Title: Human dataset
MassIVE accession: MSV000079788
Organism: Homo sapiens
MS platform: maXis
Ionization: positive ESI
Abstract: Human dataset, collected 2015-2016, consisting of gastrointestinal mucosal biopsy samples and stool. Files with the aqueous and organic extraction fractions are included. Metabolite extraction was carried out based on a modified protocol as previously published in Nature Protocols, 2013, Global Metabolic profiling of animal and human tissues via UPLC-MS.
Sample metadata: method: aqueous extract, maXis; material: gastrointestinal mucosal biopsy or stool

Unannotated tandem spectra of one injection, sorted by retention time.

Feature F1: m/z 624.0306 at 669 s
strong (>30%): 622.029
medium (5-30%): 540.005 477.987
weak (<5%): 558.014 393.969 475.991 455.987 415.971 331.952 624.032

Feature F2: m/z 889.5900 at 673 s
strong (>30%): 169.026 341.304
medium (5-30%): 435.287 437.297 436.288 325.303 113.003 342.305 432.941 629.575

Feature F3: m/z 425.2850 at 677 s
strong (>30%): 425.285 313.204
medium (5-30%): 169.025 331.215 313.272 131.985 195.058 109.099 172.135 227.063

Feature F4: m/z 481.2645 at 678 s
strong (>30%): 481.265 449.237 156.963
medium (5-30%): 369.336 169.025 196.994 450.241 367.319 451.248 169.970

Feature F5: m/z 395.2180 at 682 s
strong (>30%): 189.003 174.987 187.025 173.009 158.993 198.998 184.982 331.173 313.164 170.994

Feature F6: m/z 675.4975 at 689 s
strong (>30%): 675.495
medium (5-30%): 274.943 339.229 536.065 460.298 191.009 242.915 299.891 475.257 211.085

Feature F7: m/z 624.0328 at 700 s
strong (>30%): 622.029
medium (5-30%): 540.005 477.989
weak (<5%): 558.015 455.986 475.993 393.969 415.971 541.007 624.031

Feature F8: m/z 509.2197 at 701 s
strong (>30%): 509.219
medium (5-30%): 395.348
weak (<5%): 169.026 268.936 326.151 395.377 113.000 382.906 419.384 89.889

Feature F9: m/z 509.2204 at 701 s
strong (>30%): 509.219
weak (<5%): 170.995 169.027 173.010 507.332 395.353 297.946 438.518 170.029 340.985

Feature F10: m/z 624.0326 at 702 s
strong (>30%): 622.029
medium (5-30%): 540.005 477.988
weak (<5%): 558.016 393.969 475.991 331.952 455.987 415.972 624.032

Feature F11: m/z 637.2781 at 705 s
strong (>30%): 581.218 637.277 393.069 525.159 337.010 582.223
medium (5-30%): 526.165 147.110 469.099 583.222

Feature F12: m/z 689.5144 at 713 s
strong (>30%): 689.515
medium (5-30%): 93.069 389.249 341.319 265.885 144.075 250.914 453.995 184.074 200.045

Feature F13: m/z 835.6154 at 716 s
strong (>30%): 835.612
medium (5-30%): 168.038 651.539 427.272 219.103 163.148 181.059 242.951 525.099 682.120

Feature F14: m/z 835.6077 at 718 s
strong (>30%): 835.609
medium (5-30%): 319.978 528.521 300.997 622.592 778.273 359.863 670.473 317.895 102.053

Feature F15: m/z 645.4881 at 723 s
strong (>30%): 645.489
medium (5-30%): 481.261 126.853 232.108 301.134 178.988 301.021 184.884 562.044 613.470

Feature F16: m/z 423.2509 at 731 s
strong (>30%): 174.991 173.009 189.006 158.995 170.994 176.986 195.065 172.987 184.986 185.011

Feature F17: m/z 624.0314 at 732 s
strong (>30%): 622.029
medium (5-30%): 540.004
weak (<5%): 477.987 558.015 393.968 475.991 624.032 413.975 455.987 331.952

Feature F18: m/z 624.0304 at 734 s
strong (>30%): 622.028
medium (5-30%): 540.004
weak (<5%): 558.013 477.987 475.991 393.968 415.970 624.031 413.973 455.986

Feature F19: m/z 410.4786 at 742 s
strong (>30%): 410.477
medium (5-30%): 184.076 242.289 169.033 264.273 174.999 128.006 226.060 235.067 157.031

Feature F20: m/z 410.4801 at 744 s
strong (>30%): 410.482
medium (5-30%): 214.255 341.247 376.771 176.990 199.008 201.097 215.256 356.235 162.106

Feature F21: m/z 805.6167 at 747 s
strong (>30%): 805.621
medium (5-30%): 184.076 185.080 343.070 188.916 186.085 342.768 449.903 535.278 739.941

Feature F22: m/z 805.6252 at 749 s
strong (>30%): 805.622
medium (5-30%): 184.080 97.112 202.771 359.230 174.016 183.875 668.026 571.046 135.123

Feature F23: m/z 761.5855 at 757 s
strong (>30%): 184.074 761.585
medium (5-30%): 185.078 459.718 125.000 337.273 400.808 759.018 133.983 449.096

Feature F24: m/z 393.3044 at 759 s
strong (>30%): 393.302
medium (5-30%): 171.000 173.014 187.004 184.990 174.993 158.996 112.997 199.028 195.081

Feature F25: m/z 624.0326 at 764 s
strong (>30%): 622.028
medium (5-30%): 540.004 477.988
weak (<5%): 558.014 455.985 393.969 475.992 624.031 413.976 415.971

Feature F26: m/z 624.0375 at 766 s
strong (>30%): 622.034
medium (5-30%): 540.010 477.992
weak (<5%): 558.020 393.973 455.991 475.996 624.035 413.979 415.974

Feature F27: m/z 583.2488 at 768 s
strong (>30%): 583.248
medium (5-30%): 558.025
weak (<5%): 257.896 184.889 443.390 481.191 290.159 578.305 177.047 285.193

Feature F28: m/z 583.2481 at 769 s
strong (>30%): 583.245
medium (5-30%): 558.020 184.892 580.356 297.120 302.814 345.217 147.053 233.124 476.054

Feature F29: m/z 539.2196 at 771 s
strong (>30%): 539.216
medium (5-30%): 345.242 269.952 339.713 476.001 177.944 181.962 267.873 303.132 537.250

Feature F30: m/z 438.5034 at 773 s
strong (>30%): 438.505 169.028
medium (5-30%): 113.001 73.923 146.862 422.847 106.067 184.888 152.998 199.002

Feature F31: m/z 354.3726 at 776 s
strong (>30%): 354.372 284.295
medium (5-30%): 184.072 124.998 264.270 186.190 266.288 316.780 115.965 248.048

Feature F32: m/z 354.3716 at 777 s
strong (>30%): 354.371
medium (5-30%): 284.293 184.075 116.109 124.998 142.123 115.963 312.339 195.027 230.136

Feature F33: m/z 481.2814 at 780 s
strong (>30%): 481.282
medium (5-30%): 226.857 341.303 256.254 156.965 392.739 234.020 321.206 303.966 215.947

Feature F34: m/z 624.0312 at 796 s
strong (>30%): 622.029
medium (5-30%): 540.005 477.988
weak (<5%): 558.016 393.969 475.991 415.971 455.986 413.975 331.953

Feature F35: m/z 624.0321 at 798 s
strong (>30%): 622.029
medium (5-30%): 540.005 477.989
weak (<5%): 558.016 393.970 475.992 413.977 455.988 624.035 331.952

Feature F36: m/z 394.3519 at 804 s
strong (>30%): 394.352
medium (5-30%): 134.098
weak (<5%): 323.263 322.255 135.101 324.267

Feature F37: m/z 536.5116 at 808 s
strong (>30%): 262.256
medium (5-30%): 263.261 280.267 264.272 250.256
weak (<5%): 251.259 265.274 282.284 518.501 252.273

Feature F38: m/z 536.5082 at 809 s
strong (>30%): 262.255
medium (5-30%): 264.268 263.259 280.266 250.254 518.498 265.274
weak (<5%): 281.272 256.269 282.282

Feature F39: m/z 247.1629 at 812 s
strong (>30%): 124.085 148.084
medium (5-30%): 165.117 166.091 118.974 162.133 107.062 125.088 147.810 160.974

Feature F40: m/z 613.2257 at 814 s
strong (>30%): 613.226
medium (5-30%): 610.474 138.057 157.124 186.999 262.050 284.810 439.906 109.075 449.403

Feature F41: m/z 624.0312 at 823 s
strong (>30%): 622.028
medium (5-30%): 540.004 477.986
weak (<5%): 558.014 393.969 475.991 455.985 415.971 413.975 624.029

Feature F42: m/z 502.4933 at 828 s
strong (>30%): 264.267 265.267
medium (5-30%): 105.073 264.311 95.087 112.996 287.197 454.393 164.910 121.067

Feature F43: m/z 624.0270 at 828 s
strong (>30%): 622.025
medium (5-30%): 540.002 477.986
weak (<5%): 558.012 393.967 475.990 624.029 455.983 413.973 415.969

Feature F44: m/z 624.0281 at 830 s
strong (>30%): 622.024
medium (5-30%): 540.002 477.983
weak (<5%): 558.011 393.967 475.991 624.026 413.974 331.950 415.969

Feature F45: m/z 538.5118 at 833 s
strong (>30%): 264.265
medium (5-30%): 265.268 282.274 252.264 284.291 256.259 522.518
weak (<5%): 266.278 253.269 283.279

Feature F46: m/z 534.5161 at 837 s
strong (>30%): 264.265
medium (5-30%): 296.287 278.276 282.273 252.264 434.533 206.235 520.501 184.887 486.370

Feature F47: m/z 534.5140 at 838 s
strong (>30%): 264.263
medium (5-30%): 282.270 278.276 252.263 531.382 531.332 170.188 262.248 281.280 490.473

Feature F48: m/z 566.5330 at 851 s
strong (>30%): 264.261
medium (5-30%): 292.289 265.262 252.261 282.269 236.229 293.290 135.111
weak (<5%): 253.262 266.262

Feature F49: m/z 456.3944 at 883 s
strong (>30%): 456.394
medium (5-30%): 387.150 184.880 343.202 347.166 158.956 331.999 413.224 209.038 171.991

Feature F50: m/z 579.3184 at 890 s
strong (>30%): 579.318
medium (5-30%): 158.013 170.953 576.375 441.269 412.032 184.057 315.182 107.963 244.968

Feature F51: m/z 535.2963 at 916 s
strong (>30%): 535.297
medium (5-30%): 184.883 327.208 488.381 111.085 336.786 158.949 290.144 285.173 232.049

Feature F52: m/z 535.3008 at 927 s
strong (>30%): 535.300
medium (5-30%): 184.877 487.302 162.042 399.197 182.900 215.077 533.455 247.165 400.282

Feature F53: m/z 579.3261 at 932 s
strong (>30%): 579.325
medium (5-30%): 373.218 577.234 255.045 377.878 343.216 162.025 176.094 412.181 184.971

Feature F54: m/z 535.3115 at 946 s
strong (>30%): 535.317
medium (5-30%): 395.063 533.456 449.222 519.670 140.040 372.040 158.959 97.072 231.063

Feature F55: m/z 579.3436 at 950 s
strong (>30%): 579.342
medium (5-30%): 327.222 328.230 175.030 373.222 577.451 398.261 443.146 302.126 297.051

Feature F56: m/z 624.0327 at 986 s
strong (>30%): 622.029
medium (5-30%): 540.005 477.989
weak (<5%): 558.016 393.970 475.992 455.986 331.953 415.972 624.035

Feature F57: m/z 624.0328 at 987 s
strong (>30%): 622.029
medium (5-30%): 540.005
weak (<5%): 558.015 477.988 475.991 393.970 455.985 624.031 331.953 413.976

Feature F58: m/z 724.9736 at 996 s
strong (>30%): 701.960 703.956
medium (5-30%): 683.945 713.946 602.030 711.953 704.963 622.324 702.967 576.814

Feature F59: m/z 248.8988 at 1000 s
strong (>30%): 115.959 124.085
medium (5-30%): 133.970 113.964 148.089 172.858 202.889 150.913 211.946 183.920

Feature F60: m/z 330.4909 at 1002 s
strong (>30%): 190.871 208.881 226.893 172.860 227.896 264.872 218.869
medium (5-30%): 200.868 246.861 199.868
